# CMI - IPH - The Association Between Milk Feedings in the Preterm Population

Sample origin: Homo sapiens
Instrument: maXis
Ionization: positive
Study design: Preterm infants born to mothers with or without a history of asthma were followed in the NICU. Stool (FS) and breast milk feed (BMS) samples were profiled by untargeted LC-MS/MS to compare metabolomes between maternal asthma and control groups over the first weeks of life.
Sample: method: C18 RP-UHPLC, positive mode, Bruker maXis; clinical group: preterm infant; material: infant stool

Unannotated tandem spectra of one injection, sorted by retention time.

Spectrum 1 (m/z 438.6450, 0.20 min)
peak(126.0549, 17)
peak(138.0547, 100)
peak(139.0584, 8)
peak(143.0188, 13)
peak(144.0654, 20)
peak(161.0295, 10)
peak(168.0651, 26)
peak(169.0341, 12)
peak(185.0297, 8)
peak(186.0757, 16)
peak(187.0441, 13)
peak(203.0398, 11)
peak(204.0858, 21)
peak(245.0504, 48)
peak(246.0525, 12)
peak(263.0614, 32)
peak(264.0638, 10)
peak(305.0714, 14)

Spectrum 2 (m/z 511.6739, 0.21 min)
peak(138.0551, 5)
peak(204.0862, 2)
peak(245.0509, 2)
peak(263.0616, 2)
peak(305.0787, 3)
peak(347.0945, 4)
peak(365.1056, 100)
peak(366.1084, 15)
peak(367.1094, 3)

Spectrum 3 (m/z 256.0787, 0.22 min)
peak(84.0452, 2)
peak(84.0814, 3)
peak(98.0600, 5)
peak(101.0077, 2)
peak(119.0188, 3)
peak(125.0711, 12)
peak(129.1026, 2)
peak(130.0861, 3)
peak(143.0191, 3)
peak(155.0183, 2)
peak(161.0291, 3)
peak(167.1174, 23)
peak(168.1208, 2)
peak(185.0292, 2)
peak(194.1283, 6)
peak(195.1125, 100)
peak(196.1155, 11)
peak(254.1608, 9)

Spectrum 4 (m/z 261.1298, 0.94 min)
peak(91.0543, 6)
peak(107.0860, 6)
peak(125.0949, 8)
peak(127.0512, 6)
peak(131.0014, 20)
peak(143.1050, 11)
peak(149.0126, 7)
peak(167.0229, 8)
peak(187.0281, 9)
peak(199.0652, 10)
peak(205.0417, 8)
peak(217.0726, 11)
peak(261.1305, 100)

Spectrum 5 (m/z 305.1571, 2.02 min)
peak(105.0338, 11)
peak(131.0011, 6)
peak(137.0596, 11)
peak(164.9852, 5)
peak(305.1569, 100)

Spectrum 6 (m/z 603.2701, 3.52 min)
peak(227.0587, 22)
peak(228.0638, 2)
peak(245.0702, 46)
peak(246.0723, 5)
peak(263.0810, 75)
peak(264.0847, 8)
peak(281.0915, 5)
peak(415.1649, 100)
peak(416.1681, 23)
peak(417.1692, 4)
peak(433.1741, 6)

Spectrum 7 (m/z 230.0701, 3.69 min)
peak(77.0394, 9)
peak(95.0494, 4)
peak(100.9905, 3)
peak(105.0338, 100)
peak(106.0371, 6)
peak(145.0179, 5)
peak(147.9829, 6)
peak(149.0596, 51)
peak(150.0622, 6)
peak(160.9908, 37)
peak(163.0274, 4)
peak(165.9946, 6)
peak(179.0014, 41)
peak(184.0052, 8)
peak(197.0119, 48)
peak(198.0164, 3)
peak(202.0161, 5)
peak(215.0231, 50)

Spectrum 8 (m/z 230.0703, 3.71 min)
peak(77.0392, 7)
peak(95.0489, 6)
peak(100.9914, 3)
peak(105.0338, 100)
peak(106.0371, 9)
peak(145.0170, 5)
peak(147.9822, 6)
peak(149.0599, 42)
peak(150.0632, 5)
peak(160.9911, 30)
peak(163.0286, 3)
peak(165.9931, 6)
peak(179.0020, 33)
peak(184.0055, 9)
peak(197.0126, 39)
peak(202.0150, 6)
peak(215.0227, 45)
peak(216.0276, 2)

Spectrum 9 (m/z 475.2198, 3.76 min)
peak(130.0652, 15)
peak(146.0604, 3)
peak(156.0814, 5)
peak(183.0919, 30)
peak(184.0759, 53)
peak(185.0793, 7)
peak(188.0700, 10)
peak(213.1224, 3)
peak(223.0762, 3)
peak(229.0973, 100)
peak(230.1006, 19)
peak(233.0792, 4)
peak(237.0914, 4)
peak(257.0944, 5)
peak(267.1198, 3)
peak(267.1584, 3)
peak(279.1392, 8)
peak(297.1511, 8)

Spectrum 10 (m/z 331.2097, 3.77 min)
peak(97.0656, 2)
peak(105.0339, 22)
peak(109.1022, 2)
peak(119.0843, 2)
peak(149.0600, 49)
peak(150.0620, 4)
peak(179.0026, 3)
peak(212.0926, 3)
peak(215.0197, 3)
peak(227.1163, 4)
peak(255.1126, 12)
peak(329.1944, 7)
peak(331.2097, 100)

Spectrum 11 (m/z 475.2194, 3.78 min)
peak(130.0654, 9)
peak(146.0597, 5)
peak(156.0806, 7)
peak(183.0921, 26)
peak(184.0760, 49)
peak(185.0793, 8)
peak(188.0717, 8)
peak(196.0761, 3)
peak(213.1247, 3)
peak(229.0976, 100)
peak(230.1005, 16)
peak(233.0807, 6)
peak(257.0925, 4)
peak(265.1389, 3)
peak(267.1199, 4)
peak(267.1540, 3)
peak(279.1443, 4)
peak(297.1551, 3)

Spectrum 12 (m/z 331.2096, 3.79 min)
peak(105.0329, 47)
peak(125.0993, 4)
peak(149.0591, 100)
peak(150.0621, 7)
peak(179.0067, 5)
peak(212.1021, 5)
peak(223.0912, 5)
peak(227.1194, 8)
peak(255.1123, 18)
peak(301.0956, 5)
peak(329.1937, 5)
peak(331.2108, 97)

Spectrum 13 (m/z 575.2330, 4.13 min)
peak(138.0549, 5)
peak(149.0607, 5)
peak(223.0944, 6)
peak(265.1382, 6)
peak(267.0558, 5)
peak(283.0866, 6)
peak(337.1017, 14)
peak(365.1090, 21)
peak(365.1369, 48)
peak(366.1402, 6)
peak(393.1524, 5)
peak(395.1658, 13)
peak(451.1471, 5)
peak(469.1639, 7)
peak(487.1747, 7)
peak(575.2314, 100)

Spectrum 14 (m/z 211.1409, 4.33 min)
peak(70.0664, 16)
peak(84.9590, 6)
peak(91.0545, 9)
peak(98.0587, 7)
peak(105.0339, 100)
peak(106.0364, 6)
peak(138.1269, 9)
peak(149.0591, 41)
peak(150.0673, 7)
peak(154.0736, 22)
peak(167.9936, 5)
peak(183.1479, 6)

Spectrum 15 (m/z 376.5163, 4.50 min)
peak(97.1030, 5)
peak(105.0333, 49)
peak(149.0602, 15)
peak(160.9915, 26)
peak(179.0012, 35)
peak(191.0588, 10)
peak(197.0124, 39)
peak(209.0698, 13)
peak(215.0236, 31)
peak(217.1421, 6)
peak(243.0606, 4)
peak(249.1055, 7)
peak(258.1024, 100)
peak(259.1061, 5)
peak(260.0978, 5)
peak(277.0773, 9)
peak(295.0877, 18)
peak(313.0979, 26)

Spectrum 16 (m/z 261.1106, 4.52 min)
peak(77.0391, 4)
peak(105.0343, 20)
peak(106.0359, 4)
peak(131.0010, 5)
peak(160.9917, 11)
peak(161.9968, 5)
peak(163.0739, 3)
peak(179.0023, 18)
peak(180.0042, 8)
peak(182.9985, 4)
peak(184.0054, 4)
peak(197.0130, 20)
peak(198.0163, 7)
peak(202.0158, 3)
peak(215.0235, 25)
peak(216.0274, 11)
peak(217.0292, 4)
peak(261.1100, 100)

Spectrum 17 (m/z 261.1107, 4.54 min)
peak(105.0339, 16)
peak(106.0378, 3)
peak(109.1018, 4)
peak(115.0069, 6)
peak(131.0019, 9)
peak(133.0178, 5)
peak(149.0133, 4)
peak(160.9911, 15)
peak(165.9962, 4)
peak(179.0018, 17)
peak(180.0055, 7)
peak(184.0061, 3)
peak(191.0565, 4)
peak(197.0133, 16)
peak(198.0146, 5)
peak(201.0038, 3)
peak(215.0237, 15)
peak(261.1099, 100)

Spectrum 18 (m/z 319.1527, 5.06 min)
peak(93.0726, 6)
peak(105.0345, 7)
peak(105.0686, 6)
peak(123.0814, 5)
peak(133.1011, 6)
peak(150.0665, 6)
peak(179.0009, 6)
peak(197.1155, 21)
peak(215.0249, 11)
peak(319.1534, 100)

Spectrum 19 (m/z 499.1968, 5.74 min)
peak(123.0429, 1)
peak(129.0533, 4)
peak(149.0618, 1)
peak(157.0185, 1)
peak(233.0788, 10)
peak(261.1078, 1)
peak(277.0694, 8)
peak(278.0719, 2)
peak(289.1065, 11)
peak(290.1093, 3)
peak(317.2097, 1)
peak(375.1433, 3)
peak(377.1599, 2)
peak(377.2296, 3)
peak(437.2503, 3)
peak(497.1811, 19)
peak(497.2728, 5)
peak(499.1966, 100)

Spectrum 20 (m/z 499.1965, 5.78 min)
peak(105.0344, 12)
peak(109.1036, 7)
peak(119.0855, 6)
peak(123.0428, 12)
peak(137.0591, 8)
peak(157.0178, 8)
peak(233.0759, 13)
peak(261.1108, 7)
peak(262.1135, 6)
peak(277.0673, 8)
peak(289.1049, 10)
peak(317.2098, 13)
peak(375.1437, 6)
peak(377.2313, 14)
peak(437.2535, 31)
peak(497.1841, 30)
peak(497.2761, 29)
peak(499.1962, 100)

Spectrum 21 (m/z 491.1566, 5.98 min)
peak(105.0343, 62)
peak(106.0378, 6)
peak(149.0605, 93)
peak(150.0639, 11)
peak(160.9920, 10)
peak(179.0027, 12)
peak(197.0134, 13)
peak(215.0241, 14)
peak(249.0447, 6)
peak(267.0557, 11)
peak(285.0665, 10)
peak(334.0981, 100)
peak(335.1005, 11)
peak(345.0669, 6)
peak(371.0827, 22)
peak(389.0933, 12)
peak(475.1098, 48)
peak(476.1129, 14)

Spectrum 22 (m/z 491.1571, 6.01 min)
peak(105.0344, 67)
peak(106.0377, 6)
peak(149.0606, 100)
peak(150.0642, 10)
peak(160.9920, 10)
peak(179.0027, 11)
peak(197.0137, 13)
peak(215.0241, 15)
peak(249.0454, 6)
peak(267.0555, 10)
peak(285.0662, 11)
peak(334.0981, 100)
peak(335.1014, 11)
peak(371.0831, 21)
peak(372.0862, 5)
peak(389.0936, 12)
peak(475.1102, 46)
peak(476.1135, 15)

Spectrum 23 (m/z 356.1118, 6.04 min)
peak(105.0346, 69)
peak(106.0377, 3)
peak(149.0600, 100)
peak(150.0664, 4)
peak(160.9914, 6)
peak(179.0017, 9)
peak(197.0127, 13)
peak(198.0168, 3)
peak(215.0226, 17)
peak(249.0433, 3)
peak(267.0577, 4)
peak(285.0682, 7)

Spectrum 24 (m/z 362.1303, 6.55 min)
peak(105.0344, 100)
peak(106.0378, 7)
peak(160.9922, 5)
peak(163.0764, 67)
peak(164.0804, 6)
peak(179.0022, 6)
peak(197.0141, 8)
peak(215.0238, 5)

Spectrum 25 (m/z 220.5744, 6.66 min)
peak(77.0406, 5)
peak(95.0506, 9)
peak(105.0352, 100)
peak(106.0362, 14)
peak(135.1148, 5)
peak(147.9837, 26)
peak(160.9921, 74)
peak(161.0978, 17)
peak(179.0036, 81)
peak(184.0052, 17)
peak(197.0133, 100)
peak(198.0158, 6)
peak(202.0184, 9)
peak(215.0238, 75)
peak(216.0298, 7)

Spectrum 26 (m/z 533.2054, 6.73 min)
peak(105.0345, 82)
peak(106.0381, 7)
peak(149.0610, 8)
peak(163.0767, 100)
peak(164.0801, 11)
peak(179.0033, 8)
peak(197.0140, 11)
peak(215.0245, 12)
peak(301.1110, 24)
peak(319.0516, 9)
peak(362.1303, 47)
peak(381.1045, 23)
peak(399.1152, 51)
peak(400.1187, 13)
peak(503.1423, 88)
peak(504.1458, 30)
peak(521.1530, 24)
peak(522.1562, 8)

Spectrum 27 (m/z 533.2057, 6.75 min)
peak(105.0344, 86)
peak(106.0380, 8)
peak(160.9926, 8)
peak(163.0766, 100)
peak(164.0802, 13)
peak(179.0028, 9)
peak(197.0141, 11)
peak(215.0245, 13)
peak(301.1112, 24)
peak(319.0514, 12)
peak(362.1304, 50)
peak(381.1044, 23)
peak(399.1152, 60)
peak(400.1188, 14)
peak(503.1425, 89)
peak(504.1458, 28)
peak(521.1532, 34)
peak(522.1567, 12)

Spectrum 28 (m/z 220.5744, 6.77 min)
peak(77.0386, 6)
peak(81.0340, 3)
peak(93.0018, 3)
peak(95.0501, 5)
peak(105.0347, 100)
peak(106.0372, 7)
peak(135.0452, 3)
peak(147.9838, 11)
peak(160.9927, 26)
peak(165.9957, 8)
peak(179.0028, 56)
peak(179.9763, 4)
peak(184.0055, 10)
peak(197.0131, 78)
peak(199.0415, 3)
peak(202.0185, 6)
peak(215.0248, 60)
peak(216.0285, 3)

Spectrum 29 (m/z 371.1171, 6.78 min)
peak(91.0557, 2)
peak(105.0343, 100)
peak(106.0382, 5)
peak(109.1020, 4)
peak(123.0425, 2)
peak(123.0834, 3)
peak(163.0772, 28)
peak(164.0808, 5)
peak(164.9988, 2)
peak(191.0070, 2)
peak(215.0217, 4)
peak(369.2547, 3)

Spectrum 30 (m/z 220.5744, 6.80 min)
peak(77.0394, 9)
peak(95.0502, 6)
peak(105.0340, 100)
peak(147.9839, 9)
peak(149.0210, 4)
peak(160.9918, 49)
peak(165.9937, 8)
peak(179.0021, 45)
peak(179.9725, 4)
peak(180.0060, 4)
peak(183.0321, 5)
peak(184.0038, 9)
peak(197.0131, 50)
peak(202.0128, 4)
peak(203.0231, 4)
peak(215.0247, 45)

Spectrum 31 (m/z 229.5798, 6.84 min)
peak(77.0395, 10)
peak(95.0490, 4)
peak(105.0350, 87)
peak(112.9914, 4)
peak(117.0026, 5)
peak(147.9849, 11)
peak(160.9920, 39)
peak(163.0762, 4)
peak(165.0217, 4)
peak(165.9962, 15)
peak(179.0032, 57)
peak(179.9728, 5)
peak(184.0070, 9)
peak(197.0129, 74)
peak(198.0198, 5)
peak(202.0130, 6)
peak(215.0241, 100)

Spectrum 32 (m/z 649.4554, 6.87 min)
peak(137.0577, 1)
peak(163.0742, 1)
peak(181.0831, 1)
peak(309.1328, 1)
peak(309.1682, 1)
peak(311.1497, 1)
peak(337.1072, 5)
peak(337.2081, 1)
peak(338.1110, 1)
peak(365.1400, 12)
peak(366.1438, 2)
peak(401.1711, 2)
peak(419.1834, 3)
peak(437.1905, 3)
peak(583.3344, 1)
peak(646.3967, 1)
peak(647.4348, 1)
peak(649.4554, 100)

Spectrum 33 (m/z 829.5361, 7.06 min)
peak(89.0602, 1)
peak(123.0416, 1)
peak(133.0881, 1)
peak(177.1143, 1)
peak(233.1879, 1)
peak(234.1966, 1)
peak(277.2183, 1)
peak(278.2231, 1)
peak(341.3093, 2)
peak(342.3083, 1)
peak(421.2743, 1)
peak(825.5580, 1)
peak(826.5693, 2)
peak(827.5699, 1)
peak(829.5363, 100)

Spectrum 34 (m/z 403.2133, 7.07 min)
peak(105.0345, 14)
peak(106.0383, 2)
peak(163.0321, 1)
peak(163.0769, 17)
peak(164.0786, 1)
peak(189.0469, 1)
peak(196.0853, 1)
peak(207.0584, 1)
peak(233.0732, 2)
peak(251.0820, 2)
peak(261.1030, 1)
peak(277.0990, 1)
peak(305.1260, 1)
peak(321.1246, 1)
peak(372.2207, 2)
peak(401.2408, 7)
peak(401.3192, 1)
peak(403.2132, 100)

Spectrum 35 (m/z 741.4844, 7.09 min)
peak(89.0612, 1)
peak(123.0427, 1)
peak(133.0880, 1)
peak(177.1130, 1)
peak(277.2194, 1)
peak(357.2324, 1)
peak(737.5136, 1)
peak(738.3828, 1)
peak(738.5164, 2)
peak(739.4141, 3)
peak(741.4835, 100)

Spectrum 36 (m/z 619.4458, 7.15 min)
peak(289.9463, 1)
peak(319.2274, 1)
peak(323.2583, 2)
peak(331.9576, 1)
peak(351.9642, 1)
peak(393.9753, 2)
peak(413.9799, 1)
peak(415.9757, 1)
peak(455.9912, 2)
peak(457.9862, 1)
peak(475.9985, 2)
peak(477.9937, 3)
peak(478.9931, 1)
peak(540.0105, 9)
peak(541.0146, 1)
peak(558.0227, 3)
peak(617.4277, 1)
peak(619.4451, 100)

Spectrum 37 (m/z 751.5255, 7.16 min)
peak(751.5255, 100)

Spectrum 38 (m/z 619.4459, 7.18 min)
peak(323.2591, 1)
peak(331.9587, 1)
peak(393.9744, 1)
peak(413.9809, 1)
peak(415.9769, 1)
peak(455.9935, 1)
peak(475.9991, 2)
peak(477.9952, 3)
peak(540.0111, 7)
peak(541.0138, 1)
peak(558.0212, 2)
peak(619.4455, 100)

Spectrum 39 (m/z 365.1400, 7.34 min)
peak(131.0857, 6)
peak(160.0595, 8)
peak(207.0564, 8)
peak(233.0691, 9)
peak(243.0995, 6)
peak(251.0848, 6)
peak(277.0958, 7)
peak(321.1219, 7)
peak(335.1971, 15)
peak(335.6992, 5)
peak(362.7376, 5)
peak(363.1731, 11)
peak(365.1400, 100)

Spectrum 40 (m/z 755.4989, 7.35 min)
peak(751.5245, 3)
peak(752.5295, 14)
peak(753.4472, 1)
peak(753.5327, 4)
peak(755.4991, 100)

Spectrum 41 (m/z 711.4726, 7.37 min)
peak(365.1404, 1)
peak(366.1446, 1)
peak(707.4998, 2)
peak(708.5013, 12)
peak(709.5038, 4)
peak(711.4723, 100)

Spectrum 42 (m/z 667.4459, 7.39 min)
peak(123.0425, 1)
peak(355.2911, 1)
peak(365.1430, 1)
peak(663.4742, 1)
peak(664.4765, 14)
peak(665.3919, 1)
peak(665.4800, 3)
peak(667.4460, 100)

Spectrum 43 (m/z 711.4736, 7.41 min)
peak(123.0418, 1)
peak(133.0866, 2)
peak(137.0579, 1)
peak(177.1115, 1)
peak(181.0845, 1)
peak(195.0988, 1)
peak(237.1145, 1)
peak(267.1244, 1)
peak(365.1411, 3)
peak(366.1453, 2)
peak(385.1870, 2)
peak(528.3377, 1)
peak(528.8271, 1)
peak(707.4999, 4)
peak(708.4155, 1)
peak(708.5018, 24)
peak(709.5071, 6)
peak(711.4729, 100)

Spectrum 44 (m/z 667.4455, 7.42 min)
peak(89.0611, 1)
peak(121.0648, 1)
peak(123.0419, 1)
peak(133.0856, 2)
peak(177.1140, 1)
peak(337.1067, 2)
peak(355.2903, 1)
peak(365.1390, 2)
peak(407.2098, 1)
peak(451.2331, 1)
peak(484.3030, 1)
peak(605.3708, 1)
peak(663.4748, 1)
peak(664.4758, 15)
peak(664.9163, 1)
peak(665.3973, 2)
peak(665.4780, 3)
peak(667.4450, 100)

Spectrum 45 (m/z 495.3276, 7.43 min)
peak(89.0620, 18)
peak(121.0654, 44)
peak(123.0795, 15)
peak(133.0871, 24)
peak(147.0815, 25)
peak(149.0966, 16)
peak(163.0773, 17)
peak(165.0912, 15)
peak(181.0865, 14)
peak(233.1917, 53)
peak(277.2173, 28)
peak(321.2447, 12)
peak(363.1801, 44)
peak(407.2068, 86)
peak(408.2121, 38)
peak(433.2945, 13)
peak(451.2347, 100)
peak(452.2350, 25)

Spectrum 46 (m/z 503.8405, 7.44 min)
peak(89.0610, 2)
peak(121.0658, 5)
peak(233.1935, 3)
peak(277.2209, 3)
peak(363.1829, 4)
peak(379.1640, 3)
peak(407.2083, 4)
peak(408.2114, 3)
peak(415.1861, 10)
peak(416.1875, 2)
peak(433.1977, 10)
peak(451.2295, 7)
peak(495.2630, 5)
peak(501.3811, 100)

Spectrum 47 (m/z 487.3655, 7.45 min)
peak(121.0660, 2)
peak(124.0822, 1)
peak(155.0710, 1)
peak(165.0899, 1)
peak(183.0645, 1)
peak(209.0789, 1)
peak(213.1116, 1)
peak(223.0966, 1)
peak(367.1987, 1)
peak(484.3055, 22)
peak(484.8073, 19)
peak(485.3087, 8)
peak(485.8083, 1)
peak(487.3654, 100)

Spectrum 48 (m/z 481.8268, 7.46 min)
peak(89.0621, 35)
peak(121.0650, 62)
peak(123.0817, 17)
peak(133.0873, 100)
peak(163.0790, 19)
peak(177.1165, 19)
peak(233.1943, 17)
peak(237.1095, 17)
peak(277.2217, 20)
peak(283.1764, 17)
peak(363.1830, 18)
peak(403.2306, 17)
peak(407.2068, 62)
peak(451.2340, 42)
peak(452.2351, 23)
peak(452.2747, 40)
peak(452.7823, 29)
peak(479.2077, 17)

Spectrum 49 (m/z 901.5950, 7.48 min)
peak(233.1918, 1)
peak(234.1966, 1)
peak(277.2195, 1)
peak(278.2221, 1)
peak(897.6275, 1)
peak(898.6305, 1)
peak(901.5958, 100)

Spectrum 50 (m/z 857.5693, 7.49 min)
peak(277.2197, 1)
peak(278.2215, 1)
peak(853.6025, 1)
peak(854.6091, 1)
peak(855.5927, 1)
peak(857.5698, 100)

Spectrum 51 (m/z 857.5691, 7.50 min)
peak(233.1922, 1)
peak(277.2182, 1)
peak(278.2226, 1)
peak(853.5961, 1)
peak(854.6048, 1)
peak(857.5695, 100)

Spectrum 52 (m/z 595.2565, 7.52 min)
peak(133.0869, 2)
peak(163.0761, 3)
peak(243.1000, 2)
peak(253.1083, 3)
peak(261.1119, 7)
peak(277.2149, 3)
peak(337.1083, 3)
peak(363.1813, 3)
peak(375.1449, 35)
peak(376.1484, 7)
peak(407.2058, 4)
peak(451.2321, 4)
peak(473.2194, 20)
peak(474.2269, 6)
peak(495.2625, 3)
peak(592.4468, 3)
peak(593.3292, 3)
peak(595.2565, 100)

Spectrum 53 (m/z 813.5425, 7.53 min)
peak(184.0752, 1)
peak(277.2180, 1)
peak(278.2221, 1)
peak(809.5676, 1)
peak(810.5704, 1)
peak(811.5737, 1)
peak(813.5420, 100)

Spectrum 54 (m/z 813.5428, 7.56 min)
peak(184.0758, 2)
peak(233.1929, 1)
peak(277.2184, 1)
peak(278.2241, 1)
peak(337.2070, 1)
peak(809.5712, 1)
peak(810.5768, 1)
peak(811.4525, 1)
peak(813.5432, 100)

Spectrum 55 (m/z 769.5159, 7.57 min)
peak(766.5457, 2)
peak(767.5474, 1)
peak(769.5163, 100)

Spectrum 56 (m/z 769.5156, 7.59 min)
peak(123.0426, 1)
peak(766.5474, 1)
peak(769.5155, 100)

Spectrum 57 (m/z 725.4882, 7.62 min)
peak(123.0430, 1)
peak(137.0585, 1)
peak(181.0853, 1)
peak(197.0792, 1)
peak(209.0816, 1)
peak(223.0959, 1)
peak(277.2166, 1)
peak(285.1765, 1)
peak(303.1863, 1)
peak(365.1391, 1)
peak(721.5088, 1)
peak(722.5208, 1)
peak(723.3987, 1)
peak(725.4885, 100)

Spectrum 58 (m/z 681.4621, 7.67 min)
peak(123.0423, 1)
peak(137.0573, 1)
peak(181.0858, 1)
peak(197.0781, 1)
peak(237.1118, 1)
peak(337.1060, 5)
peak(338.1115, 1)
peak(365.1407, 11)
peak(366.1427, 2)
peak(678.4958, 1)
peak(679.3699, 1)
peak(679.4843, 1)
peak(681.4624, 100)

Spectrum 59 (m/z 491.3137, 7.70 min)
peak(121.0656, 11)
peak(123.0795, 4)
peak(165.0910, 6)
peak(197.0800, 6)
peak(233.1921, 7)
peak(271.1520, 4)
peak(303.1859, 4)
peak(317.1820, 4)
peak(363.1819, 7)
peak(407.2074, 6)
peak(433.2979, 3)
peak(451.2386, 7)
peak(452.2405, 4)
peak(488.3051, 26)
peak(488.3683, 15)
peak(488.8061, 23)
peak(489.3133, 11)
peak(491.3147, 100)

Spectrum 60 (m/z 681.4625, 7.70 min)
peak(123.0433, 4)
peak(137.0587, 1)
peak(163.0772, 1)
peak(181.0832, 1)
peak(197.0800, 1)
peak(209.0796, 2)
peak(255.1207, 1)
peak(337.1089, 14)
peak(338.1167, 3)
peak(339.1254, 1)
peak(341.1661, 1)
peak(365.1399, 32)
peak(366.1434, 8)
peak(619.3522, 1)
peak(678.2381, 1)
peak(678.4910, 3)
peak(679.3785, 4)
peak(681.4625, 100)
